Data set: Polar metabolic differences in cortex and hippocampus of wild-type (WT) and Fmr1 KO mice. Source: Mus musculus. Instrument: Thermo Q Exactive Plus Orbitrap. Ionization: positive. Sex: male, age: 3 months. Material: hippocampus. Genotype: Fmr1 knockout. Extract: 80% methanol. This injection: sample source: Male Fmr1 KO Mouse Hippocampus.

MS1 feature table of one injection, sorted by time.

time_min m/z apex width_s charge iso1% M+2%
6.13 114.092 6.1e5 116 - - -
6.13 148.060 2.2e5 19 - - -
6.13 138.061 1.5e5 12 - - -
6.13 752.336 1.4e5 12 - - -
6.13 176.038 9.9e4 17 - - -
6.13 477.162 9.8e4 28 - - -
6.13 140.059 8.0e4 14 - - -
6.13 110.060 7.9e4 56 - - -
6.15 778.094 3.6e5 22 - - -
6.15 889.392 2.2e5 13 - - -
6.15 205.082 8.1e4 20 - - -
6.15 303.141 7.8e4 29 - - -
6.15 843.794 7.3e4 22 - - -
6.15 100.051 5.6e4 10 - - -
6.18 732.560 3.2e5 9 - - -
6.18 119.016 9.9e4 17 - - -
6.18 156.138 4.9e4 28 - - -
6.18 118.123 4.8e4 12 - - -
6.20 778.219 3.7e5 16 - - -
6.20 732.619 2.1e5 23 - - -
6.20 957.498 1.4e5 7 - - -
6.22 830.033 5.7e5 13 - - -
6.22 150.077 2.9e5 20 - - -
6.22 778.407 2.7e5 19 - - -
6.22 205.118 2.0e5 22 - - -
6.22 106.050 1.7e5 23 - - -
6.22 691.806 1.6e5 9 - - -
6.22 830.365 1.3e5 30 - - -
6.22 199.063 9.7e4 22 - - -
6.22 159.157 5.4e4 38 - - -
6.25 119.086 5.9e5 56 - - -
6.25 187.037 5.1e5 23 - - -
6.25 829.966 4.9e5 16 - - -
6.25 829.900 4.6e5 9 3 91 -
6.25 830.166 3.5e5 19 - - -
6.25 778.282 3.0e5 22 - - -
6.25 509.160 2.6e5 19 1 28 -
6.25 732.442 2.6e5 19 - - -
6.25 95.024 2.3e5 17 - - -
6.25 185.165 2.0e5 32 - - -
6.25 829.767 2.0e5 16 3 230 -
6.25 889.248 1.7e5 29 - - -
6.25 161.096 9.1e4 51 - - -
6.25 288.056 9.1e4 16 - - -
6.25 348.069 8.7e4 35 - - -
6.25 352.123 7.4e4 15 - - -
6.25 267.155 7.3e4 32 - - -
6.25 232.094 7.2e4 14 - - -
6.25 245.090 6.5e4 22 - - -
6.25 142.123 6.1e4 38 - - -
6.25 414.055 5.0e4 10 - - -
6.27 134.081 3.9e5 20 - - -
6.27 778.156 3.7e5 10 - - -
6.27 113.048 2.7e5 17 - - -
6.27 889.320 2.6e5 12 - - -
6.27 732.383 2.6e5 12 - - -
6.27 455.180 2.0e5 25 - - -
6.27 889.534 1.7e5 13 - - -
6.27 777.907 1.4e5 6 - - -
6.27 240.142 9.1e4 64 - - -
6.27 357.151 7.0e4 19 - - -
6.27 171.146 6.5e4 23 - - -
6.30 778.344 4.7e5 17 - - -
6.30 732.323 2.6e5 13 - - -
6.30 889.178 2.4e5 6 - - -
6.30 160.060 2.2e5 17 - - -
6.30 732.736 1.9e5 13 - - -
6.30 777.968 1.8e5 19 2 100 -
6.30 888.962 1.4e5 26 2 147 -
6.30 732.794 1.3e5 14 - - -
6.30 231.000 1.1e5 26 - - -
6.30 147.065 6.2e4 29 - - -
6.30 286.996 5.7e4 10 - - -
6.30 222.112 5.5e4 23 - - -
6.32 282.048 5.4e5 25 - - -
6.32 732.500 4.1e5 6 - - -
6.32 111.056 3.7e5 20 - - -
6.32 209.018 3.0e5 23 - - -
6.32 188.128 3.0e5 22 - - -
6.32 778.031 2.8e5 13 - - -
6.32 692.085 1.1e5 16 - - -
6.32 655.502 8.7e4 10 - - -
6.32 324.217 8.6e4 55 - - -
6.32 261.144 7.8e4 33 - - -
6.34 104.107 3.7e5 6 - - -
6.34 243.185 2.9e5 7 - - -
6.34 222.097 2.7e5 41 - - -
6.34 183.186 2.6e5 9 - - -
6.34 187.108 2.4e5 33 - - -
6.34 156.042 2.3e5 6 - - -
6.34 74.024 2.2e5 17 - - -
6.34 957.651 1.8e5 9 - - -
6.34 732.676 1.7e5 15 - - -
6.34 143.118 1.5e5 9 - - -
6.34 158.064 1.5e5 17 - - -
6.34 889.034 1.3e5 25 - - -
6.34 830.299 1.2e5 32 - - -
6.34 168.069 9.7e4 19 - - -
6.34 140.126 8.5e4 39 - - -
6.34 76.076 5.7e4 22 - - -
6.34 265.014 5.2e4 10 - - -
6.34 73.077 5.0e4 15 - - -
6.37 203.139 4.6e5 48 - - -
6.37 829.832 3.0e5 13 - - -
6.37 681.810 1.0e5 7 - - -
6.37 95.086 6.1e4 33 - - -
6.37 198.124 5.7e4 17 - - -
6.37 295.129 5.7e4 14 - - -
6.39 119.086 5.6e5 36 - - -
6.39 116.062 5.6e4 10 - - -
6.42 194.117 5.5e5 232 - - -
6.42 889.106 1.7e5 28 - - -
6.42 168.065 1.5e5 38 - - -
6.42 213.094 9.8e4 77 - - -
6.42 652.299 9.2e4 9 - - -
6.42 188.092 8.4e4 30 - - -
6.42 133.101 8.1e4 79 - - -
6.42 141.091 5.0e4 15 - - -
6.44 288.203 2.7e5 29 - - -
6.44 217.154 2.3e5 22 - - -
6.44 96.045 1.2e5 95 - - -
6.44 196.097 1.1e5 22 - - -
6.44 106.087 4.2e4 12 - - -
6.44 170.117 4.1e4 12 - - -
6.47 129.102 4.2e5 42 - - -
6.47 217.068 3.2e5 16 - - -
6.47 194.048 1.5e5 48 - - -
6.47 457.111 9.2e4 32 - - -
6.47 284.961 8.2e4 67 - - -
6.47 109.101 5.1e4 12 - - -
6.47 216.123 5.0e4 20 - - -
6.47 115.095 4.7e4 15 - - -
6.49 186.076 5.7e5 38 1 11 -
6.49 246.094 4.1e5 23 - - -
6.49 267.058 3.8e5 17 - - -
6.49 212.087 1.1e5 62 - - -
6.49 172.097 7.2e4 26 - - -
6.49 85.085 5.4e4 10 - - -
6.49 124.041 4.6e4 10 - - -
6.51 260.053 2.8e5 17 - - -
6.51 262.068 9.3e4 19 - - -
6.51 330.073 4.7e4 12 - - -
6.54 310.176 2.0e5 32 - - -
6.54 109.076 1.0e5 48 - - -
6.54 193.095 9.6e4 52 - - -
6.54 160.108 9.4e4 16 - - -
6.54 222.108 7.4e4 15 - - -
6.54 156.102 5.8e4 33 - - -
6.54 199.169 5.0e4 25 - - -
6.54 439.101 4.9e4 10 - - -
6.54 203.052 4.8e4 15 - - -
6.56 126.055 3.0e5 32 - - -
6.56 162.050 1.7e5 16 - - -
6.56 652.343 1.6e5 19 - - -
6.56 197.053 1.5e5 17 - - -
6.56 118.083 1.3e5 23 - - -
6.56 118.091 1.2e5 28 - - -
6.56 212.105 9.6e4 15 - - -
6.56 120.090 7.3e4 36 - - -
6.56 227.114 7.3e4 28 - - -
6.56 133.061 6.8e4 15 - - -
6.56 270.144 6.3e4 20 - - -
6.56 251.054 6.1e4 9 - - -
6.59 158.045 3.4e5 20 - - -
6.59 786.163 2.1e5 30 1 35 -
6.59 88.040 7.3e4 15 - - -
6.59 252.048 5.7e4 13 - - -
6.61 175.071 4.3e5 23 - - -
6.61 257.074 2.4e5 17 - - -
6.61 127.050 2.2e5 19 - - -
6.61 176.128 1.9e5 23 - - -
6.61 273.048 1.1e5 19 - - -
6.61 125.090 7.8e4 19 - - -
6.61 98.072 6.3e4 20 - - -
6.61 159.149 6.3e4 45 - - -
6.61 257.124 6.2e4 16 - - -
6.61 171.089 6.0e4 20 - - -
6.61 164.128 5.6e4 28 - - -
6.61 825.480 5.1e4 12 - - -
6.61 101.108 5.0e4 7 - - -
6.61 457.190 4.8e4 9 - - -
6.61 172.133 4.7e4 20 - - -
6.64 778.468 1.2e5 13 - - -
6.64 217.118 1.0e5 30 - - -
6.64 271.143 9.3e4 43 - - -
6.64 197.005 6.5e4 14 - - -
6.66 166.086 2.1e5 32 - - -
6.66 155.010 1.3e5 14 - - -
6.66 240.109 1.1e5 32 - - -
6.66 188.054 1.1e5 16 - - -
6.66 175.023 1.0e5 19 - - -
6.66 120.091 8.2e4 7 - - -
6.66 145.133 5.6e4 10 - - -
6.66 143.154 5.2e4 10 - - -
6.68 113.060 7.3e4 46 - - -
6.68 125.038 5.4e4 30 - - -
6.68 76.076 5.4e4 10 - - -
6.71 194.102 4.6e5 20 - - -
6.71 194.085 2.9e5 100 - - -
6.71 941.182 1.2e5 9 - - -
6.71 750.143 1.1e5 13 - - -
6.71 153.041 9.6e4 17 - - -
6.71 830.231 8.7e4 7 - - -
6.71 343.147 8.5e4 16 - - -
6.71 126.091 6.8e4 29 - - -
6.71 192.123 5.4e4 12 - - -
6.73 90.092 3.9e5 25 - - -
6.73 80.050 9.0e4 105 - - -
6.76 189.073 4.2e5 20 - - -
6.76 215.139 1.9e5 33 - - -
6.76 688.892 1.6e5 10 - - -
6.76 153.054 1.3e5 23 - - -
6.76 689.124 1.1e5 29 - - -
6.78 86.060 5.5e5 152 - - -
6.78 189.123 5.0e5 25 - - -
6.78 146.980 4.6e5 7 - - -
6.78 825.403 9.0e4 22 - - -
6.80 116.076 5.4e5 14 - - -
6.80 116.079 1.9e5 19 - - -
6.80 160.035 1.2e5 19 - - -
6.80 174.039 7.5e4 29 - - -
6.83 116.063 1.7e5 17 - - -
6.83 135.030 1.6e5 20 - - -
6.83 517.168 9.2e4 14 - - -
6.85 589.172 3.8e5 16 - - -
6.85 940.981 2.8e5 27 - - -
6.85 112.112 2.1e5 104 - - -
6.85 116.059 1.9e5 10 - - -
6.85 116.082 1.2e5 16 - - -
6.85 157.097 8.4e4 78 - - -
6.88 117.068 3.5e5 22 - - -
6.88 855.346 2.0e5 10 - - -
6.88 327.158 1.0e5 22 - - -
6.88 290.159 9.0e4 30 - - -
6.90 307.084 3.9e5 23 - - -
6.90 940.881 1.8e5 13 - - -
6.90 328.062 1.1e5 17 - - -
6.90 163.053 1.1e5 20 - - -
6.90 132.089 9.4e4 65 - - -
6.90 158.093 8.9e4 14 - - -
6.90 98.060 8.4e4 35 - - -
6.90 159.149 6.5e4 12 - - -
6.92 688.970 2.3e5 24 - - -
6.92 639.900 2.1e5 12 - - -
6.92 940.781 1.4e5 13 - - -
6.92 118.123 1.2e5 27 - - -
6.92 865.014 1.1e5 10 - - -
6.92 746.466 1.0e5 16 - - -
6.92 855.527 8.6e4 22 - - -
6.92 139.050 8.0e4 23 - - -
6.95 226.045 5.1e5 20 - - -
6.95 374.239 3.1e5 24 - - -
6.95 715.418 1.6e5 30 - - -
6.95 324.052 1.2e5 25 - - -
6.95 126.103 1.0e5 29 - - -
6.97 95.050 3.9e5 20 - - -
6.97 746.299 1.3e5 16 2 112 -
6.97 241.180 8.1e4 55 - - -
7.00 688.892 2.7e5 9 - - -
7.00 369.212 1.8e5 30 - - -
7.00 373.321 1.1e5 20 - - -
7.02 689.047 3.3e5 12 - - -
7.02 766.589 1.7e5 12 - - -
7.02 941.080 1.7e5 13 - - -
7.02 103.055 9.1e4 16 - - -
7.02 115.050 8.2e4 6 - - -
7.04 118.065 3.4e5 17 - - -
7.04 247.165 2.6e5 26 - - -
7.04 746.550 1.9e5 7 - - -
7.04 121.065 1.9e5 19 - - -
7.04 810.130 1.7e5 23 - - -
7.04 204.063 1.4e5 9 - - -
7.04 218.113 1.2e5 65 - - -
7.04 245.076 1.1e5 9 - - -
7.04 112.095 7.3e4 48 - - -
7.07 689.201 4.3e5 17 - - -
7.07 175.058 4.0e5 20 - - -
7.07 225.131 2.8e5 149 - - -
7.07 138.055 2.1e5 9 - - -
7.07 144.138 6.3e4 13 - - -
7.07 72.045 6.2e4 10 - - -
7.09 100.076 4.4e5 23 - - -
7.09 144.065 3.7e5 22 - - -
7.09 825.170 1.8e5 17 - - -
7.09 160.126 1.7e5 10 - - -
7.12 350.101 2.4e5 27 - - -
7.12 947.917 1.4e5 23 - - -
7.14 123.040 4.8e5 117 - - -
7.14 162.045 3.5e5 23 - - -
7.14 165.120 2.2e5 24 - - -
7.14 814.142 2.1e5 14 - - -
7.16 215.154 5.7e5 16 - - -
7.16 947.693 1.6e5 9 - - -
7.16 280.162 1.5e5 68 - - -
7.16 407.110 1.2e5 14 - - -
7.19 766.374 2.3e5 14 - - -
7.19 147.115 1.9e5 23 - - -
7.19 148.124 1.2e5 17 - - -
7.19 105.074 1.2e5 39 - - -
7.19 224.113 1.0e5 19 - - -
7.19 140.010 7.3e4 14 - - -
7.21 171.100 1.2e5 29 - - -
7.21 188.035 1.1e5 19 - - -
7.21 596.215 9.4e4 9 - - -
7.24 100.112 6.2e5 126 - - -
7.24 689.047 4.6e5 20 - - -
7.24 112.076 2.2e5 11 - - -
7.24 128.954 2.1e5 27 - - -
7.24 246.145 1.9e5 22 - - -
7.24 715.550 1.8e5 20 - - -
7.24 213.063 1.8e5 19 - - -
7.24 101.060 1.7e5 22 - - -
7.24 142.123 8.2e4 22 - - -
7.26 746.217 3.1e5 23 - - -
7.26 85.029 1.7e5 22 - - -
7.26 205.086 1.4e5 90 - - -
7.26 156.158 1.0e5 20 - - -
7.26 132.089 9.6e4 39 - - -
7.28 119.086 5.5e5 11 - - -
7.28 689.278 3.3e5 10 - - -
7.28 162.149 1.6e5 13 - - -
7.28 732.558 1.4e5 17 - - -
7.31 197.090 6.0e5 24 - - -
7.31 162.178 3.8e5 20 - - -
7.31 162.129 3.3e5 6 - - -
7.31 233.063 1.9e5 14 - - -
7.31 178.035 1.1e5 33 - - -
7.31 115.087 1.1e5 56 - - -
7.31 161.130 9.9e4 13 - - -
7.33 173.092 5.6e5 24 - - -
7.33 112.076 3.6e5 14 - - -
7.33 732.735 2.0e5 10 - - -
7.33 889.317 1.8e5 13 - - -
7.33 948.025 1.3e5 19 - - -
7.33 274.187 7.7e4 13 - - -
7.36 203.139 3.2e5 29 - - -
7.36 144.102 2.9e5 22 - - -
7.36 244.129 2.1e5 20 - - -
7.36 307.095 1.4e5 22 - - -
7.36 889.033 1.4e5 13 - - -
7.36 144.138 8.1e4 28 - - -
7.38 596.077 4.7e5 25 1 22 -
7.38 778.217 2.4e5 13 - - -
7.38 138.055 2.1e5 29 - - -
7.38 778.280 1.8e5 26 - - -
7.38 149.026 1.3e5 16 - - -
7.38 243.108 1.2e5 27 - - -
7.38 417.376 1.1e5 36 - - -
7.38 284.961 9.8e4 28 - - -
7.40 778.156 2.9e5 17 - - -
7.40 830.299 1.9e5 6 - - -
7.40 889.247 1.8e5 27 - - -
7.40 766.231 1.3e5 13 - - -
7.40 825.169 1.2e5 10 - - -
7.40 131.118 1.2e5 142 - - -
7.40 247.129 1.2e5 16 - - -
7.40 357.213 6.5e4 16 - - -
7.43 830.233 2.2e5 13 - - -
7.43 829.831 1.8e5 14 3 129 -
7.43 825.633 8.2e4 9 - - -
7.43 112.051 7.5e4 17 - - -
7.45 889.105 1.7e5 14 - - -
7.45 147.022 1.0e5 13 - - -
7.45 81.045 7.9e4 29 - - -
7.45 83.086 6.2e4 16 - - -
7.48 276.144 4.4e5 19 - - -
7.48 732.500 3.0e5 13 - - -
7.48 344.091 2.3e5 16 - - -
7.48 279.118 2.0e5 17 - - -
7.48 947.802 1.2e5 12 - - -
7.48 428.036 8.4e4 10 - - -
7.48 172.169 7.1e4 14 - - -
7.48 140.011 6.9e4 17 - - -
7.48 109.101 4.9e4 13 - - -
7.50 203.053 3.3e5 19 - - -
7.50 285.013 9.8e4 7 - - -
7.50 618.058 9.6e4 30 - - -
7.50 339.264 6.3e4 16 - - -
7.50 166.086 5.3e4 12 - - -
7.50 118.091 4.8e4 9 - - -
7.52 269.039 3.9e5 16 - - -
7.52 262.128 3.8e5 16 1 13 -
7.52 180.087 2.3e5 13 - - -
7.52 204.098 1.7e5 17 - - -
7.52 173.021 1.4e5 13 - - -
7.52 825.328 1.3e5 9 - - -
7.52 332.075 9.4e4 13 - - -
7.52 291.021 7.7e4 9 - - -
7.52 118.123 6.0e4 19 - - -
7.55 168.077 5.5e5 15 - - -
7.55 203.102 2.0e5 20 - - -
7.55 814.145 7.3e4 10 - - -
7.55 261.144 7.1e4 10 - - -
7.55 284.134 6.1e4 13 - - -
7.55 277.200 5.0e4 9 - - -
7.55 330.129 5.0e4 6 - - -
7.57 259.092 5.8e5 15 1 13 -
7.57 291.155 1.6e5 17 - - -
7.57 183.186 1.2e5 7 - - -
7.57 97.992 1.2e5 113 - - -
